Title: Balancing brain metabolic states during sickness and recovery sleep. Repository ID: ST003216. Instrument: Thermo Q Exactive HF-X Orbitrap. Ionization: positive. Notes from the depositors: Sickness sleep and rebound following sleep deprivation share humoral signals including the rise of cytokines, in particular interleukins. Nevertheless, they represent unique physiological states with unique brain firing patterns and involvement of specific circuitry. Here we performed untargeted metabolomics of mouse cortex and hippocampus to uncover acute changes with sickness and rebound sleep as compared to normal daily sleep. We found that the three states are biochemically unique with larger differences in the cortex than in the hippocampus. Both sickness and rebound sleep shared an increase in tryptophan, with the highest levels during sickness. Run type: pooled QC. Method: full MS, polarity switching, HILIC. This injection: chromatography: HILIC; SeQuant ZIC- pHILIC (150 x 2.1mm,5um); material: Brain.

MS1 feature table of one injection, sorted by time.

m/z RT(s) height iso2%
127.086 181 6.3e5 -
195.088 181 6.3e5 -
153.077 181 6.1e5 -
170.092 181 5.5e5 -
141.077 181 5.1e5 -
101.035 181 5.1e5 -
155.093 181 5.0e5 -
156.077 181 4.4e5 -
100.050 181 4.3e5 -
264.268 181 4.2e5 -
169.108 181 4.0e5 -
168.077 181 4.0e5 -
142.061 181 4.0e5 -
414.332 181 3.9e5 -
143.081 181 3.8e5 -
109.076 181 3.6e5 -
208.108 181 3.4e5 -
134.081 181 3.1e5 -
139.087 181 3.1e5 -
117.066 181 2.9e5 -
371.101 181 2.8e5 -
380.255 182 1.2e6 -
260.185 182 7.7e5 -
138.103 182 4.0e5 -
734.568 182 2.7e5 -
196.118 183 1.4e6 -
250.093 183 1.3e6 -
206.175 183 3.1e5 -
124.052 184 5.7e5 -
212.070 184 3.4e5 -
223.063 184 3.2e5 -
194.085 185 5.0e6 -
122.081 185 1.5e6 -
191.048 185 6.9e5 -
209.128 185 4.0e5 -
212.089 185 3.7e5 -
90.055 185 3.7e5 -
132.065 186 9.0e5 -
146.980 186 5.2e5 -
315.158 186 3.1e5 -
85.076 187 1.3e6 -
240.071 187 5.4e5 -
220.111 188 3.4e5 -
102.055 188 2.9e5 -
383.217 188 2.6e5 -
220.124 190 4.6e5 -
142.086 190 3.0e5 -
202.107 192 2.2e6 -
184.097 192 1.0e6 -
242.100 192 7.1e5 -
246.114 192 4.1e5 -
323.181 192 3.3e5 -
125.071 193 4.4e6 -
137.082 194 1.4e6 -
122.071 194 9.8e5 -
126.066 194 9.5e5 -
179.093 194 9.2e5 -
136.087 194 8.6e5 -
151.098 194 7.1e5 -
163.098 194 7.0e5 -
165.077 194 6.8e5 -
193.108 194 6.1e5 -
217.119 194 5.8e5 -
152.082 194 5.0e5 -
206.103 194 4.7e5 -
156.077 194 4.1e5 -
202.158 194 3.4e5 -
209.103 194 2.9e5 -
171.149 195 4.2e5 -
168.032 195 4.1e5 -
324.091 195 3.0e5 -
194.084 196 4.8e6 -
85.076 196 1.4e6 -
423.182 196 7.3e5 -
103.087 196 4.2e5 -
212.120 196 3.5e5 -
126.022 196 3.3e5 -
220.113 197 4.0e5 -
337.149 199 2.2e6 -
219.086 199 7.2e5 -
372.186 199 4.0e5 -
355.159 200 1.5e6 -
246.170 200 1.2e6 -
191.085 200 3.0e5 -
212.089 201 4.6e5 -
135.101 202 2.9e6 -
98.071 202 1.7e6 -
113.034 204 1.1e6 -
150.112 204 7.1e5 -
212.089 204 4.5e5 -
256.165 204 2.6e5 -
85.076 205 1.2e6 -
171.076 205 7.1e5 -
103.087 205 3.8e5 -
212.070 205 3.6e5 -
172.206 208 9.1e5 -
149.023 210 5.6e6 -
182.102 210 9.5e5 -
144.066 213 5.7e5 -
122.071 213 4.9e5 -
112.087 214 1.1e6 -
110.071 214 7.4e5 -
97.076 214 4.9e5 -
85.076 215 4.0e6 -
103.087 215 1.1e6 -
162.076 215 9.3e5 -
120.065 218 2.9e5 -
396.081 218 2.8e5 -
245.149 219 6.9e5 -
239.139 220 4.5e6 -
180.032 220 6.5e5 -
194.085 221 4.5e6 -
85.076 221 5.6e5 -
253.128 221 3.3e5 -
134.117 221 2.8e5 -
114.055 224 7.6e5 -
85.076 226 5.8e6 -
98.071 226 3.1e6 -
135.102 226 2.8e6 -
99.055 226 2.0e6 -
112.087 226 1.9e6 -
103.087 226 1.8e6 -
110.071 226 1.5e6 -
97.076 226 1.2e6 -
84.056 226 9.6e5 -
140.082 226 9.2e5 -
122.071 226 7.8e5 -
81.045 226 6.6e5 -
128.118 226 6.4e5 -
136.087 226 5.4e5 -
137.082 226 5.3e5 -
87.055 226 5.1e5 -
115.087 226 4.7e5 -
163.098 226 4.6e5 -
128.082 226 4.3e5 -
101.035 226 4.0e5 -
109.076 226 3.7e5 -
126.066 226 3.5e5 -
179.093 226 3.1e5 -
139.098 226 3.1e5 -
117.066 226 2.7e5 -
130.097 226 2.6e5 -
132.066 227 9.3e5 -
212.089 227 3.9e5 -
141.066 228 1.8e6 -
232.154 231 5.9e6 -
159.076 232 2.8e5 -
268.142 233 4.9e5 -
212.071 233 3.8e5 -
125.071 235 4.3e6 -
67.025 235 2.3e6 -
241.058 235 3.3e5 -
95.060 236 5.2e5 -
276.195 236 4.4e5 -
159.065 236 4.3e5 -
141.066 237 5.3e6 -
139.050 237 1.8e6 -
110.071 237 5.7e5 -
67.275 237 3.4e5 -
572.488 237 2.6e5 -
67.025 238 3.5e6 -
419.131 238 3.0e5 -
136.058 240 7.2e5 -
196.080 240 2.8e5 -
67.275 241 5.2e5 -
135.102 242 2.8e6 -
136.059 242 7.7e5 -
293.104 242 3.8e5 -
67.025 244 5.3e6 -
194.084 244 5.0e6 -
125.071 244 4.3e6 -
137.059 244 1.7e6 -
294.100 244 1.4e6 -
136.048 244 6.4e5 -
269.385 244 4.0e5 -
266.832 244 3.8e5 -
213.095 244 3.7e5 -
67.025 245 3.9e6 -
390.088 245 1.1e6 -
136.075 245 9.1e5 -
119.035 245 9.0e5 -
272.096 245 7.2e5 -
543.186 245 5.5e5 -
168.069 245 3.2e5 -
389.091 245 2.9e5 -
268.095 246 3.7e6 17
268.110 246 3.0e6 108
268.115 246 2.2e6 -
268.128 246 7.3e5 -
517.429 246 6.8e5 -
268.077 246 5.8e5 -
136.065 246 5.4e5 -
214.099 246 5.1e5 -
67.276 246 4.5e5 -
268.119 247 6.4e5 -
304.248 247 3.2e5 -
104.071 248 5.8e6 -
125.071 248 4.2e6 -
372.077 248 9.9e5 -
172.206 248 9.8e5 -
